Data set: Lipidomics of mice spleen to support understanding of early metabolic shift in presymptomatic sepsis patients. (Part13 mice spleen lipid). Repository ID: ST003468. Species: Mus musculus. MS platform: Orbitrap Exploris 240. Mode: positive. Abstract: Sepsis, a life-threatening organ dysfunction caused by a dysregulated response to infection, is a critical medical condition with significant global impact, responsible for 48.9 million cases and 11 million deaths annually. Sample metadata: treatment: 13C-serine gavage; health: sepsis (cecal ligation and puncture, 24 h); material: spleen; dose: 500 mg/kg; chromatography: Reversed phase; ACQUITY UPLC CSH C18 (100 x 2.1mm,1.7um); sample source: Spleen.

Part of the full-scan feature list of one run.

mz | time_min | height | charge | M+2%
862.632 | 10.29 | 7.5e5 | 1 | 22
515.414 | 10.29 | 2.9e5 | 1 | -
560.471 | 10.30 | 3.7e5 | 1 | -
1100.266 | 10.31 | 3.0e6 | 1 | 99
728.230 | 10.31 | 1.1e6 | 1 | 50
588.502 | 10.31 | 2.8e5 | 1 | -
1103.265 | 10.32 | 1.9e6 | 1 | 31
1086.249 | 10.32 | 6.9e5 | 1 | 87
802.285 | 10.38 | 1.9e6 | 1 | 58
1132.200 | 10.38 | 3.9e5 | 1 | -
1134.200 | 10.39 | 6.2e5 | 1 | -
1104.171 | 10.41 | 1.6e6 | - | -
982.312 | 10.41 | 1.1e6 | - | -
984.311 | 10.41 | 8.4e5 | - | -
344.228 | 10.41 | 2.8e5 | - | -
360.363 | 10.42 | 6.7e5 | 1 | -
892.213 | 10.42 | 4.2e5 | - | -
890.282 | 10.43 | 2.1e6 | 1 | 49
1105.171 | 10.43 | 1.9e6 | 1 | 64
839.173 | 10.43 | 1.4e6 | 1 | 69
1160.232 | 10.43 | 1.3e6 | 1 | 94
861.236 | 10.43 | 1.2e6 | - | -
928.249 | 10.43 | 1.1e6 | - | -
760.238 | 10.43 | 1.1e6 | - | -
761.239 | 10.43 | 9.7e5 | - | -
776.559 | 10.43 | 5.7e5 | - | -
849.237 | 10.43 | 5.4e5 | - | -
848.617 | 10.43 | 3.6e5 | - | -
745.622 | 10.44 | 9.2e5 | 1 | -
745.261 | 10.44 | 9.1e5 | - | -
718.575 | 10.45 | 3.7e6 | - | -
744.261 | 10.45 | 8.4e5 | - | -
954.280 | 10.45 | 6.5e5 | - | -
880.264 | 10.46 | 1.3e6 | - | -
983.315 | 10.46 | 8.9e5 | - | -
508.581 | 10.46 | 6.9e5 | - | -
308.026 | 10.47 | 1.2e6 | - | -
227.452 | 10.47 | 6.9e5 | - | -
355.070 | 10.48 | 3.4e6 | 1 | -
860.237 | 10.48 | 1.3e6 | - | -
